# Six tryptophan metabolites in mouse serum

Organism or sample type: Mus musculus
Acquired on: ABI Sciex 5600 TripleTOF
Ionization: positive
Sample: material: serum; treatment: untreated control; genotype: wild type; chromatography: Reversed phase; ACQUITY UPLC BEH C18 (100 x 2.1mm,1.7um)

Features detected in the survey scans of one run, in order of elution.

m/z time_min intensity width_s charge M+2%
974.7937 11.21 2.6e2 29 - -
962.3154 11.21 2.6e2 17 - -
71.9288 11.21 2.4e2 33 - -
244.1909 11.21 2.4e2 17 - -
53.0161 11.25 2.0e2 17 - -
397.1836 11.29 1.3e3 12 - -
366.1402 11.41 1.3e3 12 - -
290.0878 11.41 8.7e2 10 - -
605.3842 11.41 5.5e2 21 - -
848.0200 11.41 5.2e2 21 - -
902.7263 11.41 3.8e2 19 - -
279.1575 11.41 3.3e2 17 - -
843.8860 11.45 8.9e2 12 - -
956.1947 11.48 5.8e2 14 - -
860.7382 11.52 5.0e2 31 - -
71.9294 11.52 1.8e2 14 - -
978.6092 11.56 5.2e2 33 - -
489.3010 11.60 6.6e2 31 - -
512.3460 11.60 5.1e2 21 - -
896.7889 11.60 3.5e2 21 - -
97.9680 11.60 2.6e2 43 - -
277.1407 11.72 1.7e3 14 - -
827.6037 11.72 2.6e2 21 - -
67.0217 11.72 2.2e2 33 - -
268.1883 11.76 8.6e2 12 - -
141.9582 11.76 7.9e2 59 - -
211.1686 11.76 7.1e2 12 - -
383.1819 11.76 6.3e2 12 - -
186.9560 11.76 5.3e2 14 - -
193.1581 11.76 5.2e2 12 - -
860.7520 11.76 5.0e2 21 - -
713.4671 11.76 4.6e2 24 - -
128.9511 11.76 4.2e2 62 - -
82.9965 11.76 3.9e2 100 - -
563.3731 11.76 3.9e2 24 - -
117.9343 11.76 3.8e2 90 - -
271.1150 11.76 3.5e2 36 - -
558.4195 11.76 3.3e2 24 - -
110.0084 11.76 2.8e2 24 - -
84.9594 11.76 2.4e2 48 - -
158.1537 11.80 1.2e3 10 - -
389.2512 11.80 1.1e3 40 - -
130.9660 11.80 1.1e3 90 - -
337.2234 11.80 5.4e2 45 - -
429.2488 11.80 4.8e2 26 - -
655.4258 11.80 4.3e2 24 - -
172.9767 11.80 2.4e2 26 - -
468.3216 11.80 2.1e2 19 - -
241.8846 11.80 2.0e2 33 - -
390.2556 11.84 6.2e2 14 - -
743.5195 11.84 4.1e2 29 - -
977.9892 11.84 2.7e2 19 - -
812.0459 11.84 2.5e2 19 - -
432.2723 11.88 2.4e2 31 - -
255.1592 11.92 1.1e3 7 - -
115.9635 11.92 2.2e2 24 - -
81.9368 11.92 1.8e2 10 - -
267.1584 12.04 5.2e2 62 - -
239.1636 12.04 4.3e2 21 - -
227.1650 12.08 1.1e3 12 - -
261.1472 12.08 6.3e2 26 - -
221.1526 12.08 4.9e2 81 - -
935.4473 12.08 3.9e2 21 - -
827.6603 12.08 3.2e2 26 - -
289.1411 12.12 8.7e2 10 - -
61.0395 12.12 2.1e2 14 - -
843.8605 12.16 5.7e2 26 - -
374.2223 12.16 5.4e2 14 - -
935.6060 12.16 3.6e2 17 - -
233.1151 12.16 3.6e2 62 - -
335.2194 12.16 3.5e2 45 - -
309.2060 12.16 3.3e2 19 - -
614.4148 12.16 2.9e2 10 - -
55.9340 12.16 2.9e2 21 - -
214.1135 12.16 2.8e2 64 - -
311.1840 12.16 2.6e2 24 - -
53.0158 12.16 2.4e2 45 - -
425.1688 12.16 2.4e2 24 - -
878.1968 12.20 5.4e2 14 - -
536.3354 12.20 3.3e2 10 - -
332.2091 12.28 1.1e3 12 - -
113.0592 12.28 6.2e2 12 - -
324.2000 12.28 4.4e2 14 - -
437.3056 12.28 3.6e2 21 - -
348.2018 12.32 1.7e3 10 - -
396.2608 12.32 9.7e2 86 - -
473.3254 12.32 7.6e2 17 - -
843.9429 12.32 5.3e2 17 - -
418.2457 12.32 5.1e2 12 - -
605.3116 12.32 4.6e2 31 - -
896.5982 12.32 4.2e2 21 - -
699.4860 12.32 4.2e2 17 - -
409.3111 12.32 4.1e2 26 - -
977.9671 12.32 3.6e2 33 - -
249.1788 12.32 3.1e2 21 - -
55.0088 12.32 2.8e2 57 - -
457.3311 12.36 1.6e3 29 1 -
245.0788 12.36 9.1e2 7 - -
439.3194 12.36 7.8e2 29 - -
226.1801 12.36 7.5e2 43 - -
269.1358 12.36 6.1e2 12 - -
382.2810 12.36 5.6e2 21 - -
352.2310 12.36 5.4e2 24 - -
388.2421 12.36 5.0e2 21 - -
956.2130 12.36 4.2e2 38 - -
584.4037 12.36 3.7e2 43 - -
249.1450 12.36 2.9e2 17 - -
185.0786 12.36 2.8e2 71 - -
266.1729 12.40 5.9e2 86 - -
623.3228 12.40 4.0e2 19 - -
956.2856 12.40 3.5e2 14 - -
480.2804 12.44 1.5e3 38 - -
271.1183 12.44 2.8e2 43 - -
237.1490 12.51 1.4e3 10 - -
277.1778 12.51 1.0e3 24 - -
384.2952 12.51 4.5e2 45 - -
157.0832 12.51 4.2e2 86 - -
526.3653 12.51 4.2e2 50 - -
239.1634 12.51 4.1e2 12 - -
605.3048 12.51 4.1e2 21 - -
424.2918 12.51 3.6e2 31 - -
341.1607 12.51 3.2e2 33 - -
347.2452 12.51 2.7e2 24 - -
371.3150 12.51 2.6e2 21 - -
150.1279 12.51 2.6e2 12 - -
383.2061 12.51 2.3e2 19 - -
408.3084 12.55 1.0e3 31 - -
489.3049 12.55 8.8e2 64 - -
337.2009 12.55 7.4e2 17 - -
199.0939 12.55 7.0e2 119 - -
281.1379 12.55 6.7e2 10 - -
410.2788 12.55 5.4e2 62 - -
415.2314 12.55 5.3e2 17 - -
511.3068 12.55 4.4e2 26 - -
429.2472 12.55 4.4e2 36 - -
506.2883 12.55 4.3e2 38 - -
555.2950 12.55 4.2e2 40 - -
253.1797 12.55 4.1e2 45 - -
525.3193 12.55 4.1e2 24 - -
373.1831 12.55 4.1e2 21 - -
645.3057 12.55 4.0e2 10 - -
461.2682 12.55 3.9e2 14 - -
140.0679 12.55 3.8e2 74 - -
194.1179 12.55 3.2e2 36 - -
172.9768 12.55 3.1e2 24 - -
371.2353 12.55 2.9e2 29 - -
432.2730 12.59 4.5e2 24 - -
323.1830 12.59 4.2e2 57 - -
84.9595 12.59 2.6e2 36 - -
561.3253 12.59 2.4e2 12 - -
263.1634 12.63 1.3e3 14 - -
325.1996 12.63 6.8e2 36 - -
303.1551 12.63 6.4e2 19 - -
305.1715 12.67 8.7e2 29 - -
265.1809 12.67 8.0e2 19 - -
497.3258 12.67 7.3e2 26 - -
281.1734 12.67 5.7e2 48 - -
383.1811 12.67 4.4e2 24 - -
657.4777 12.67 4.3e2 40 - -
211.0945 12.67 3.6e2 88 - -
475.3421 12.67 3.1e2 29 - -
365.1921 12.67 2.9e2 14 - -
716.5157 12.67 2.6e2 14 - -
110.0083 12.67 2.3e2 24 - -
130.1588 12.67 2.1e2 12 - -
215.1250 12.71 1.3e3 145 - -
471.3446 12.71 1.2e3 24 1 -
447.2931 12.71 9.6e2 102 - -
440.2823 12.71 8.1e2 12 - -
414.3213 12.71 7.6e2 7 - -
349.1993 12.71 7.5e2 50 - -
591.3708 12.71 6.5e2 33 - -
387.1985 12.71 5.4e2 48 - -
453.3346 12.71 4.8e2 14 - -
345.1914 12.71 4.7e2 14 - -
714.4729 12.71 4.6e2 21 - -
567.3765 12.71 4.5e2 14 - -
425.1660 12.71 4.3e2 19 - -
424.2879 12.71 4.3e2 17 - -
279.1812 12.71 4.2e2 33 - -
115.9635 12.71 4.0e2 62 - -
402.2169 12.71 3.9e2 10 - -
243.8843 12.71 3.7e2 48 - -
209.1532 12.71 3.3e2 33 - -
597.3867 12.71 3.1e2 48 - -
670.4427 12.71 2.8e2 26 - -
257.2478 12.71 2.7e2 14 - -
116.0702 12.71 2.5e2 36 - -
197.1530 12.71 2.4e2 19 - -
133.9288 12.71 2.2e2 36 - -
329.0052 12.75 1.3e3 7 - -
327.0092 12.75 1.1e3 7 - -
319.1895 12.75 3.9e2 48 - -
476.2979 12.75 3.5e2 24 - -
560.3365 12.79 4.0e2 21 - -
456.3178 12.79 2.7e2 26 - -
642.4478 12.79 2.7e2 38 - -
275.1654 12.79 2.6e2 17 - -
297.1380 12.79 2.3e2 19 - -
368.1503 12.83 1.1e3 12 1 -
365.2598 12.83 1.9e2 17 - -
329.1582 12.87 8.6e2 67 - -
327.2157 12.87 5.2e2 36 - -
432.2771 12.87 4.7e2 21 - -
465.3093 12.87 3.3e2 19 - -
510.2835 12.87 2.8e2 24 - -
199.1688 12.87 2.2e2 21 - -
101.0592 12.87 2.2e2 38 - -
476.8370 12.87 2.1e2 24 - -
493.1935 12.91 1.5e3 10 - -
301.1623 12.91 1.3e3 119 - -
495.3124 12.91 8.8e2 24 - -
442.3368 12.91 8.0e2 38 - -
236.1651 12.91 7.3e2 59 - -
536.3322 12.91 6.1e2 12 - -
563.3730 12.91 6.1e2 31 - -
655.4252 12.91 5.9e2 48 - -
510.3233 12.91 5.4e2 24 - -
506.3372 12.91 5.4e2 10 - -
743.5187 12.91 4.9e2 12 - -
316.1812 12.91 4.9e2 48 - -
568.3375 12.91 4.4e2 24 - -
606.3950 12.91 3.9e2 14 - -
330.1969 12.91 3.7e2 48 - -
283.1902 12.91 3.1e2 26 - -
523.3507 12.91 2.9e2 14 - -
365.2250 12.91 2.7e2 19 - -
158.1534 12.91 2.3e2 38 - -
469.3291 12.95 1.4e3 14 - -
351.2152 12.95 1.1e3 57 - -
293.1990 12.95 8.7e2 62 - -
503.3174 12.95 5.7e2 55 - -
440.3218 12.95 5.6e2 29 - -
669.4415 12.95 3.7e2 67 - -
585.3350 12.95 3.3e2 19 - -
588.4277 12.95 3.2e2 12 - -
145.9545 12.95 2.5e2 33 - -
249.1490 12.95 2.4e2 14 - -
437.2612 12.99 5.4e2 21 - -
340.3556 12.99 5.2e2 31 - -
583.3236 12.99 4.8e2 57 - -
184.0580 12.99 4.1e2 78 - -
321.2067 12.99 3.5e2 24 - -
427.2096 12.99 2.1e2 14 - -
366.2417 13.03 1.7e3 14 - -
256.2275 13.03 1.2e3 7 - -
449.3263 13.03 7.5e2 19 - -
327.1784 13.03 5.8e2 74 - -
384.3038 13.03 5.7e2 10 - -
338.2187 13.03 5.5e2 55 - -
294.1985 13.03 5.2e2 45 - -
387.1934 13.07 1.3e3 10 - -
512.3435 13.07 1.1e3 50 - -
295.1891 13.07 9.9e2 17 - -
490.2988 13.07 7.8e2 24 - -
440.2878 13.07 5.7e2 10 - -
345.2056 13.07 4.8e2 29 - -
382.2811 13.07 3.9e2 38 - -
239.1629 13.07 3.6e2 26 - -
488.2999 13.11 1.3e3 24 - -
475.2894 13.11 1.3e3 45 - -
727.4805 13.11 6.5e2 36 - -
255.1201 13.11 6.5e2 48 - -
459.2575 13.11 6.0e2 38 - -
503.2803 13.11 5.3e2 36 - -
644.4567 13.11 5.2e2 36 - -
181.1586 13.11 3.5e2 31 - -
561.3590 13.11 3.2e2 21 - -
405.2654 13.15 1.3e3 7 - -
575.3506 13.15 1.2e3 12 - -
473.2667 13.15 1.0e3 10 - -
255.2321 13.15 8.8e2 12 - -
289.2516 13.15 8.1e2 17 - -
311.2215 13.15 7.6e2 48 - -
420.3160 13.15 6.3e2 21 - -
381.2616 13.15 6.2e2 17 - -
713.4694 13.15 6.0e2 29 - -
392.2864 13.15 5.7e2 38 - -
213.1845 13.15 5.5e2 14 - -
227.0885 13.15 5.4e2 74 - -
237.1844 13.15 5.3e2 17 - -
441.3284 13.15 5.1e2 14 - -
244.1921 13.15 5.1e2 19 - -
373.1818 13.15 4.9e2 29 - -
501.3798 13.15 4.3e2 12 - -
193.1577 13.15 4.0e2 26 - -
99.9686 13.15 3.7e2 55 - -
125.9632 13.15 3.7e2 19 - -
549.3586 13.15 3.6e2 21 - -
100.9564 13.15 3.4e2 59 - -
463.3069 13.19 1.4e3 12 - -
363.1833 13.19 1.4e3 14 1 55
470.3319 13.19 1.0e3 33 - -
474.2591 13.19 9.3e2 12 - -
179.1433 13.19 8.5e2 19 - -
351.2395 13.19 8.2e2 31 - -
387.2008 13.19 6.6e2 19 - -
571.3972 13.19 5.3e2 26 - -
658.4755 13.19 5.3e2 36 - -
393.3009 13.23 6.5e2 29 - -
78.9987 13.23 3.1e2 74 - -
509.2780 13.27 1.0e3 52 - -
302.1654 13.27 3.2e2 62 - -
97.9997 13.27 3.0e2 12 - -
700.4257 13.31 1.7e3 10 - -
257.1361 13.31 1.2e3 97 - -
570.3929 13.31 1.2e3 43 - -
149.0592 13.31 1.1e3 12 - -
321.2408 13.31 1.0e3 33 - -
542.3907 13.31 1.0e3 59 - -
126.9617 13.31 1.0e3 100 - -
522.3551 13.31 9.7e2 26 - -
563.3790 13.31 9.1e2 36 - -
690.5009 13.31 9.0e2 10 - -
377.3412 13.31 7.3e2 26 - -
448.2948 13.31 7.2e2 14 - -
602.4451 13.31 7.1e2 12 - -
532.3540 13.31 6.8e2 43 - -
60.0442 13.31 5.8e2 90 - -
217.1046 13.31 5.8e2 76 - -
108.0803 13.31 5.5e2 52 - -
289.1772 13.31 4.4e2 17 - -
313.9055 13.31 4.4e2 55 - -
90.5066 13.31 4.1e2 40 - -
136.1123 13.31 3.4e2 45 - -
832.5036 13.35 1.7e3 7 - -
449.7619 13.35 1.6e3 10 2 -
515.7990 13.35 1.4e3 10 - -
285.1309 13.35 1.2e3 100 - -
560.3279 13.35 1.1e3 17 - -
363.2511 13.35 1.0e3 24 - -
537.3770 13.35 6.8e2 10 - -
329.2341 13.35 6.7e2 26 - -
223.1696 13.35 6.4e2 24 - -
328.3213 13.35 5.6e2 14 - -
581.4026 13.35 5.5e2 31 - -
540.3600 13.35 5.5e2 17 - -
162.0759 13.35 5.5e2 116 - -
483.2987 13.35 4.4e2 14 - -
423.3245 13.39 1.6e3 14 - -
249.1843 13.39 1.4e3 12 - -
515.3644 13.39 9.3e2 14 - -
493.8610 13.39 6.8e2 17 - -
307.1885 13.39 6.5e2 33 - -
69.9931 13.39 3.6e2 52 - -
408.3070 13.39 3.2e2 17 - -
525.3078 13.43 1.8e3 12 - -
454.3000 13.43 1.1e3 14 - -
500.3777 13.43 8.5e2 48 - -
368.2663 13.43 8.3e2 52 - -
369.2632 13.43 7.1e2 12 - -
340.3579 13.43 4.8e2 38 - -
453.3061 13.46 1.5e3 36 - -
413.2646 13.46 1.0e3 26 - -
313.1632 13.46 8.6e2 26 - -
510.2801 13.46 7.2e2 19 - -
299.1837 13.46 6.8e2 12 - -
323.2186 13.46 6.1e2 10 - -
203.1420 13.50 1.5e3 14 - -
432.2740 13.50 1.0e3 17 - -
427.3093 13.50 8.1e2 21 - -
494.3595 13.50 7.7e2 14 - -
425.3116 13.54 1.5e3 29 - -
627.4294 13.54 1.5e3 29 - -
569.3878 13.54 1.3e3 55 - -
243.1203 13.54 1.1e3 97 - -
588.4107 13.54 1.1e3 12 - -
401.2163 13.54 1.1e3 59 - -
251.1876 13.54 1.0e3 14 - -
610.9295 13.54 9.4e2 10 - -
700.4862 13.54 8.6e2 24 - -
541.3945 13.54 7.9e2 100 - -
440.3233 13.54 7.3e2 19 - -
241.1050 13.54 7.2e2 55 - -
354.2469 13.54 6.6e2 48 - -
393.2963 13.54 6.0e2 19 - -
84.9942 13.54 5.8e2 64 - -
514.2926 13.58 1.7e3 14 - -
504.3234 13.58 1.6e3 38 - -
588.9152 13.58 1.4e3 10 - -
417.2437 13.58 1.4e3 31 - -
544.8879 13.58 1.3e3 17 - -
489.3039 13.58 1.3e3 29 - -
528.3742 13.58 1.2e3 29 - -
124.0866 13.58 1.1e3 59 - -
388.2538 13.58 1.1e3 17 - -
339.2502 13.58 9.7e2 29 - -
287.1489 13.58 9.2e2 24 - -
524.3098 13.58 8.8e2 17 - -
586.4157 13.58 8.5e2 26 - -
498.3568 13.58 8.1e2 10 - -
291.1938 13.58 7.6e2 52 - -
387.1980 13.58 7.1e2 19 - -
85.9406 13.58 5.2e2 52 - -
359.2047 13.62 1.7e3 52 - -
447.2916 13.62 1.7e3 17 - -
441.2977 13.62 1.5e3 31 - -
83.9965 13.62 1.5e3 74 - -
329.1940 13.62 1.4e3 97 - -
395.2630 13.62 1.2e3 33 - -
